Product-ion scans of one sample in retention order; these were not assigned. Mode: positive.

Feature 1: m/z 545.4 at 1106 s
527.2 999
413.2 159
323.0 151
527.6 150
509.3 149
283.1 145
181.0 133
269.0 131
513.1 127
281.1 120
471.3 119
339.3 117
346.9 112
442.2 108
415.2 107
355.2 104
396.2 102
237.0 99

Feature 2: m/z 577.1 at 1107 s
559.3 999
329.1 443
560.3 416
211.9 397
387.2 383
542.2 371
341.2 312
235.0 284
431.2 280
313.2 276
357.2 271
299.0 255
213.1 253
541.2 251
293.9 246
179.1 245
223.0 243
444.2 233

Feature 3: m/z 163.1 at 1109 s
163.1 999
163.4 136
117.2 59
145.1 53

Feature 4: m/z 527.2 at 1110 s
347.1 999
163.1 505
492.2 193
145.2 116
347.5 112
377.1 104
198.3 101
163.4 89
217.1 77
283.1 73
469.9 68
365.2 61
279.1 61
267.1 60
231.1 53
273.1 51
371.9 48
349.3 43

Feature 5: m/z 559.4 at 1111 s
541.3 999
503.1 843
431.2 786
329.2 776
250.9 561
177.7 499
235.1 490
471.4 457
303.1 380
369.1 250
523.2 245
367.1 176
395.1 157
443.2 130
541.6 119
431.7 69
329.6 68
503.5 65

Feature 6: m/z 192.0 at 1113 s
192.1 999
163.1 38
133.2 20
173.1 16
163.6 16
146.1 5

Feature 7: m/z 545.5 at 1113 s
527.1 999
255.0 715
526.4 579
313.1 575
267.1 556
415.2 516
471.2 461
329.1 456
397.2 395
528.2 386
281.2 380
457.1 366
383.2 353
211.0 334
413.2 324
283.0 317
325.1 309
209.2 300

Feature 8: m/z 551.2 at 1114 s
255.1 999
477.2 959
271.1 592
345.1 417
329.1 345
269.1 339
197.1 337
403.2 286
533.3 221
519.2 220
343.2 215
195.1 210
237.1 196
311.1 192
419.3 189
267.1 181
517.3 160
477.6 140

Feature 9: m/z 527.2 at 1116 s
347.1 999
510.2 274
513.2 142
164.9 95
347.6 89
509.4 64
163.1 47
510.6 23
385.0 14
513.6 10

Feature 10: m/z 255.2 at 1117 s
123.2 999
197.1 918
181.1 905
170.1 859
138.3 818
183.1 500
123.7 328
255.1 103
181.5 80
197.5 69
170.5 69
138.7 55

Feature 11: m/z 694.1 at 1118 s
339.1 999
677.4 752
357.1 632
490.2 568
355.1 530
619.3 495
385.2 484
223.1 452
431.1 446
634.2 441
419.2 382
573.3 379
297.1 378
283.0 376
657.0 375
209.1 355
399.2 342
255.1 337

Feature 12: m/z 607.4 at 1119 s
590.3 999
533.3 909
269.1 587
403.3 575
589.4 571
327.2 540
459.2 497
571.3 485
357.0 484
255.1 483
607.2 480
251.1 479
576.1 407
325.1 401
523.6 393
320.1 381
263.1 339
588.1 338

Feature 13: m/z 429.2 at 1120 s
341.2 999
209.0 722
411.2 647
410.1 610
181.0 582
255.1 430
267.2 370
420.9 366
355.2 321
235.1 298
299.1 290
281.2 285
225.9 284
339.1 270
225.1 254
393.1 250
383.2 220
137.2 209

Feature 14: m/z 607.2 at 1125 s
533.2 999
571.2 828
284.9 762
401.1 710
562.8 648
367.2 644
607.4 568
224.1 531
195.0 531
403.1 515
237.0 509
519.3 492
225.0 488
341.2 478
197.1 451
549.3 447
531.2 422
447.1 419

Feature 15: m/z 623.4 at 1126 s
271.1 999
401.2 979
343.1 940
307.2 759
531.3 705
474.2 642
455.2 640
341.2 637
285.1 625
287.1 583
197.0 556
511.2 530
368.1 485
535.2 485
493.2 473
572.3 432
316.8 423
565.3 413

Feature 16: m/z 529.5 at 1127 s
267.1 999
329.1 849
511.1 733
251.1 596
208.9 553
297.2 527
495.4 517
311.1 503
397.1 455
342.9 451
255.2 444
493.2 437
339.1 416
269.1 410
323.2 408
295.1 399
283.2 395
411.0 362

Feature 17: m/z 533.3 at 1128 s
254.2 999
324.1 832
207.1 681
211.1 471
296.2 396
466.3 296
295.1 149
332.2 125
254.6 122
324.4 64
325.0 42

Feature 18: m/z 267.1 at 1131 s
209.0 999
209.9 238
179.2 150
182.9 149
135.1 139
177.1 123
209.4 100
210.3 21

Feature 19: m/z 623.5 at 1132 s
325.2 999
267.1 953
211.0 919
345.0 894
535.2 799
415.2 780
343.2 775
269.1 761
549.3 761
327.2 606
494.2 583
462.3 573
623.3 548
605.1 486
285.0 462
294.2 450
586.0 436
270.2 429

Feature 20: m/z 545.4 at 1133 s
209.0 999
341.1 612
266.1 495
471.2 460
337.2 422
486.1 411
528.2 397
197.0 353
323.1 317
340.1 291
457.2 286
371.1 281
527.2 275
255.0 272
267.1 265
271.2 262
365.3 251
440.2 242

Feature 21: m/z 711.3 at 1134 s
489.2 999
283.1 805
692.3 714
415.1 707
413.1 704
403.1 695
453.1 616
677.3 591
329.0 577
269.0 556
429.2 514
339.1 504
551.2 502
431.2 489
255.0 477
299.0 469
343.1 456
430.2 420

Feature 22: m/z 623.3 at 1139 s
253.1 999
475.2 880
197.0 823
345.2 821
419.2 717
285.1 707
211.1 617
271.1 551
209.0 524
387.1 519
605.3 513
329.1 501
359.1 500
295.1 482
491.1 440
370.1 439
553.1 437
402.1 420

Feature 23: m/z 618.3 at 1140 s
600.2 999
254.9 629
329.1 608
223.1 501
253.0 399
599.3 361
267.1 306
585.4 281
265.1 273
471.2 261
367.1 258
583.3 253
531.2 251
601.5 232
357.1 231
410.8 221
397.2 216
487.3 213

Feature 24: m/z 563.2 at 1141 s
545.3 999
489.2 864
403.1 551
267.1 519
341.1 432
283.1 419
255.0 418
415.1 406
197.0 339
357.2 329
223.1 324
529.2 322
299.1 315
271.1 298
305.1 294
372.2 290
325.1 287
527.3 279

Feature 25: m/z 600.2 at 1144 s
490.0 999
463.1 952
489.2 417
464.1 408
445.2 359
302.1 309
354.1 253
301.0 238
542.1 225
428.1 198
464.4 195
312.6 176
387.1 143
269.1 142
352.9 125
241.9 109
490.4 108
274.1 106

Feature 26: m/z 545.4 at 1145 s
391.3 999
297.3 880
352.1 696
473.4 584
516.3 510
407.7 450
325.1 432
332.9 400
234.9 389
230.9 360
389.2 305
527.3 258
291.1 199
443.3 187
391.7 106
297.7 95
352.5 86
418.0 85

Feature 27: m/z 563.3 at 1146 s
545.4 999
255.0 771
415.1 730
431.1 691
341.1 603
357.2 598
209.0 569
311.1 555
271.1 519
251.1 504
283.1 489
403.1 478
329.1 471
281.0 459
475.2 450
297.1 412
441.1 407
203.1 394

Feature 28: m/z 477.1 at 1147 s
403.2 999
459.3 885
255.1 679
329.2 583
441.2 412
195.1 281
269.1 269
193.0 240
197.0 237
209.1 236
198.0 227
285.1 224
419.2 217
271.0 210
477.1 205
253.0 189
287.0 188
271.4 180

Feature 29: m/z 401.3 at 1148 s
271.0 999
327.2 975
179.1 795
253.1 621
313.1 569
311.1 497
365.3 485
255.1 479
269.1 410
372.3 341
123.2 336
256.0 327
141.1 290
197.1 283
250.9 267
210.0 263
326.0 240
213.0 239

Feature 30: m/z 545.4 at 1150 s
293.2 999
352.1 898
220.8 875
274.8 665
500.2 664
457.2 602
527.3 545
487.6 464
439.3 453
239.2 420
383.9 406
235.2 362
201.1 315
535.2 306
217.2 268
174.8 172
545.1 113
293.6 97

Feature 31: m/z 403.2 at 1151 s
197.1 999
255.2 921
271.1 652
269.2 601
121.2 524
329.1 389
210.8 387
371.3 379
327.1 284
182.1 262
369.1 250
181.1 230
251.1 224
195.1 205
197.4 163
122.7 132
255.6 94
196.3 83

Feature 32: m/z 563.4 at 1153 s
415.2 999
283.1 978
545.3 953
269.0 723
255.0 678
357.1 604
527.3 581
209.1 567
387.2 519
197.0 487
285.1 455
529.2 454
489.2 447
271.0 446
528.2 420
544.2 416
267.0 409
496.7 396

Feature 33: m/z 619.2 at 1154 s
399.2 999
357.2 964
255.1 923
271.0 839
383.2 816
283.1 813
413.2 796
341.2 786
209.0 723
238.9 628
297.0 592
487.3 583
601.2 544
471.1 543
354.2 533
369.3 524
327.2 514
343.1 501

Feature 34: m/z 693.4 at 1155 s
674.3 999
341.1 925
255.0 869
533.2 757
237.1 724
654.0 695
547.2 648
413.2 565
271.0 539
471.2 528
211.0 528
339.1 511
329.2 480
369.1 427
298.2 419
357.1 407
417.0 405
223.0 385

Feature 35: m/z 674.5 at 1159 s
326.8 999
486.1 725
309.1 519
469.2 372
313.1 260
327.2 121
223.2 94
486.5 91
309.4 50

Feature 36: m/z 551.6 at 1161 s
477.1 999
255.0 912
269.1 765
515.2 506
343.3 488
271.0 481
403.2 425
195.2 412
476.2 374
329.1 368
285.1 364
478.1 350
446.2 302
533.2 297
255.3 261
534.3 249
545.3 245
419.2 227

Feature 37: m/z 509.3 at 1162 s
213.0 999
491.2 995
361.1 910
267.0 616
271.0 585
420.1 583
435.1 579
287.1 566
451.2 538
343.1 486
227.1 460
329.3 443
307.9 438
295.0 433
250.4 421
221.0 415
434.1 408
351.2 395

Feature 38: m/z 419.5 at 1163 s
271.1 999
345.1 979
197.1 891
401.0 621
330.2 516
211.0 492
227.0 444
383.1 370
400.1 361
123.2 358
329.1 324
137.1 321
255.0 295
343.1 280
272.2 272
286.9 264
179.1 246
213.1 224

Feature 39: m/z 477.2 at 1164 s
443.2 999
329.0 993
269.0 972
343.1 799
210.9 744
403.0 742
445.2 622
137.1 428
447.2 349
357.2 301
312.9 289
255.1 252
197.1 223
182.9 214
295.1 202
199.1 193
385.7 135
443.6 114

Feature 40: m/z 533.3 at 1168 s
459.1 999
311.2 781
515.2 752
403.0 713
445.2 581
271.1 552
211.1 543
497.3 510
313.2 448
181.1 435
343.1 409
237.0 394
227.1 384
341.3 382
385.3 367
389.1 338
239.1 337
387.2 286

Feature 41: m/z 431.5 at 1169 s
209.0 999
413.3 900
283.0 767
357.1 753
223.0 643
271.1 583
211.1 524
255.0 312
337.1 283
325.0 265
299.1 250
179.0 244
345.1 243
195.0 240
344.2 237
412.1 233
281.1 220
181.1 218

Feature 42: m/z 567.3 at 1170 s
493.2 999
271.0 565
419.1 536
359.1 364
211.1 356
461.1 355
253.1 335
285.1 289
225.1 238
549.2 226
293.1 225
269.1 216
560.4 215
556.7 208
493.6 206
531.3 206
197.2 179
485.2 176

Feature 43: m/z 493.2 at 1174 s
287.1 999
285.1 947
179.2 905
419.3 839
461.1 730
210.9 625
225.1 490
405.2 485
197.1 479
345.1 427
271.0 392
288.2 388
417.9 267
234.9 266
459.3 188
285.5 113
419.7 110
179.6 97

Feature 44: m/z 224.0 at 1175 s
224.1 999
165.1 73
195.1 21
163.2 19
187.0 17
200.9 15
177.2 12
179.1 10
204.9 10
188.9 8
151.1 8
191.1 6

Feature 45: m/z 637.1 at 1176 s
619.3 999
211.0 517
209.1 392
329.1 348
603.3 348
283.1 336
271.1 327
417.1 234
269.1 230
341.2 223
601.1 190
327.1 185
357.1 184
619.7 184
563.3 178
255.2 175
506.3 174
505.2 174

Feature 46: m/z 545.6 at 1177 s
267.0 999
283.1 733
526.3 687
527.0 547
223.1 527
271.1 505
397.1 471
265.1 451
297.1 444
209.0 437
279.1 437
251.0 429
269.1 410
329.1 409
385.1 395
309.2 383
337.2 360
331.4 332

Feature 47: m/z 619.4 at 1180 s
177.1 999
309.2 972
583.3 557
576.3 357
399.2 355
231.1 350
362.2 329
248.9 252
275.2 190
371.2 135
309.6 104
177.5 92
583.7 62
484.0 51
601.3 44
575.2 36
399.6 35
337.3 34

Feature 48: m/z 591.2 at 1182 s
573.4 999
369.1 925
345.1 833
459.2 810
237.1 779
517.1 723
197.0 678
450.5 646
255.1 632
471.3 632
211.2 603
311.1 572
359.2 572
357.0 554
271.0 500
181.0 492
295.0 488
329.2 487

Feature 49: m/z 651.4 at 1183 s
633.4 999
297.1 577
329.1 491
210.9 444
345.2 357
644.8 332
459.2 320
423.1 318
483.2 307
209.0 303
239.3 301
615.5 284
411.3 251
343.2 245
634.0 243
604.7 242
373.1 225
387.2 224

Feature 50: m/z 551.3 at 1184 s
477.3 999
255.1 869
347.1 833
329.1 749
197.1 649
211.1 639
493.3 573
533.2 500
345.1 488
271.1 486
343.1 449
466.0 429
403.2 385
237.1 362
419.2 317
515.2 315
359.2 304
269.1 296

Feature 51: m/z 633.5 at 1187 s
483.2 999
395.1 971
451.1 919
380.1 740
421.3 671
615.4 627
285.9 619
220.9 478
309.1 404
439.1 342
231.2 330
353.2 269
319.9 268
525.3 219
395.5 122
483.6 118
451.5 113
380.5 84

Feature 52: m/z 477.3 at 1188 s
255.1 999
329.2 460
253.1 293
271.1 226
326.9 197
269.2 155
195.2 145
255.5 124
311.2 113
179.1 113
268.2 58
221.8 53
329.6 48
196.8 41
182.1 40
253.5 35
327.3 23
445.2 23

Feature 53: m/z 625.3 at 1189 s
271.0 999
403.2 989
255.0 961
477.2 766
551.3 757
197.0 743
211.0 712
329.1 655
269.1 603
327.2 592
345.1 568
181.1 534
253.1 499
591.3 488
504.2 460
433.2 440
377.2 426
419.1 420

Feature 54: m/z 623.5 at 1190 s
401.2 999
211.1 939
549.3 818
327.2 775
329.1 760
271.0 712
345.1 599
357.2 571
371.1 540
341.0 531
359.2 512
228.1 510
564.2 506
403.1 449
212.1 430
285.9 413
267.1 398
239.0 367

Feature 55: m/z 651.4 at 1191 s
313.2 999
385.1 878
473.4 689
329.1 612
531.4 490
577.2 467
546.2 455
341.2 444
367.1 435
253.1 421
297.3 395
615.5 386
523.3 381
633.2 357
327.1 352
430.1 351
271.1 350
415.4 336

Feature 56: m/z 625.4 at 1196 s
271.1 999
255.1 904
551.2 895
403.2 791
311.2 752
269.1 563
417.1 528
493.2 479
211.1 476
607.2 438
329.1 428
343.1 401
419.2 381
272.0 357
197.1 357
297.1 356
360.0 350
345.2 332

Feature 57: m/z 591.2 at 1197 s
443.2 999
269.1 983
369.1 797
311.1 761
239.1 729
461.1 649
295.2 629
181.1 605
297.1 593
179.1 575
517.2 570
329.2 537
483.3 537
283.1 510
293.2 503
557.3 496
253.1 495
309.1 475

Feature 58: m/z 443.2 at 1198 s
425.2 999
283.0 668
313.2 553
255.1 507
369.2 488
239.0 473
295.2 434
209.1 417
181.0 395
385.1 374
265.1 372
210.9 338
383.2 331
271.1 324
237.1 323
195.0 322
179.0 310
355.2 295

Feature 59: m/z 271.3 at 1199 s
197.0 999
237.1 430
163.1 325
124.2 297
137.1 270
181.1 220
197.4 105
237.5 32
163.4 26
124.6 26

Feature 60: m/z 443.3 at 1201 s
295.1 999
224.9 516
192.9 487
331.2 115
295.5 105
225.4 64
193.3 45

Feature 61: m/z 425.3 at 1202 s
337.1 999
311.3 975
289.2 817
396.1 723
365.2 517
353.9 501
149.2 286
156.8 255
275.1 246
314.2 229
226.9 155
337.5 125
311.7 100
289.6 90
396.5 77
365.6 46
354.3 43
252.0 34

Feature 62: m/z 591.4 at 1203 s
537.3 999
271.1 974
285.1 937
343.1 920
461.1 915
345.2 892
329.1 886
403.1 881
327.1 840
295.1 829
353.1 779
517.3 719
372.9 718
359.2 707
369.2 698
530.3 697
487.2 695
311.1 690

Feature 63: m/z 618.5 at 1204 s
197.0 999
490.1 936
357.2 788
529.3 784
325.1 732
397.1 573
385.1 570
345.1 556
543.3 486
600.2 472
281.0 464
295.0 458
489.1 454
299.1 438
479.2 431
290.6 407
464.2 404
487.3 392

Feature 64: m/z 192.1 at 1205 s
192.1 999
192.5 163
163.1 39
133.2 27
173.1 21
163.4 15
145.1 14
164.0 7
174.1 5

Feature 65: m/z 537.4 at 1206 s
445.1 999
371.2 574
445.5 107
371.6 47

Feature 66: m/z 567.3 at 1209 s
271.1 999
197.0 969
550.2 680
293.3 617
345.1 569
420.1 547
493.2 523
211.1 440
193.0 432
513.2 422
446.3 383
359.2 374
299.1 368
548.7 357
284.9 344
494.2 334
403.1 323
549.2 317

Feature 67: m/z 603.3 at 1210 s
585.4 999
455.3 794
339.2 622
209.0 572
282.9 571
327.0 523
383.3 483
308.1 476
265.0 474
295.1 462
570.3 461
567.2 453
543.1 427
355.1 421
471.2 417
311.1 402
271.1 390
197.9 386

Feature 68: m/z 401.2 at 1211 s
327.2 999
271.0 852
383.1 755
239.0 624
256.1 590
353.2 561
323.2 548
171.0 540
341.1 507
365.1 502
196.9 475
392.2 449
253.1 440
226.9 372
363.9 369
311.1 358
194.1 354
181.0 314

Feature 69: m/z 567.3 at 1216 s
285.1 999
267.1 918
271.1 709
345.1 686
197.1 643
549.1 528
493.2 506
255.1 485
548.4 461
509.2 418
513.3 395
403.1 380
179.2 362
251.1 359
366.0 333
165.0 317
205.1 307
533.1 302

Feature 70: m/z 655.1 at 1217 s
493.2 999
285.1 996
329.1 890
479.3 842
619.3 776
583.2 775
653.2 755
433.1 738
401.2 639
535.3 633
563.3 621
253.2 593
363.2 580
317.2 572
567.3 565
358.1 561
435.1 559
321.0 541

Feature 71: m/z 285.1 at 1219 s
267.9 999
196.9 853
249.1 565
137.2 531
211.2 354
123.3 259
268.3 124
197.3 102
249.5 65
137.6 50
211.6 36

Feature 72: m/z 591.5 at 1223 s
517.3 999
269.1 675
237.0 672
573.2 660
311.2 535
253.0 518
197.1 499
281.0 491
271.1 461
329.1 456
443.2 424
313.3 403
399.2 400
223.1 388
225.0 387
255.1 383
181.0 383
431.2 376

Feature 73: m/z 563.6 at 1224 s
357.1 999
527.3 846
209.0 686
529.2 648
197.0 576
255.0 560
341.2 522
267.1 508
544.2 497
271.1 478
489.2 441
416.2 412
371.1 388
329.2 386
327.1 360
173.1 356
283.0 350
545.3 333

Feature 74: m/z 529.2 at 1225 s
283.1 999
255.1 737
209.0 648
399.1 528
267.1 507
455.2 494
355.1 492
323.1 472
223.0 472
341.1 467
327.1 465
397.1 454
271.0 453
265.1 450
519.3 447
224.9 393
313.1 392
510.2 376

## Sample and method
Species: Heteropterys umbellata
MS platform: Amazon SL (Bruker Daltonics amaZon series)
Study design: Leaf extracts of Heteropterys umbellata (Malpighiaceae) collected in two Brazilian states were profiled by untargeted LC-MS/MS. The design allows comparing plants from the two collection sites.
Extract: ethanol-water (4:1)
Method: LC-MS/MS positive ESI, C18, ion trap
Material: leaves
Setting: Sao , Brazil
Data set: Heteropterys umbellata (Malpighiaceae) plant extracts
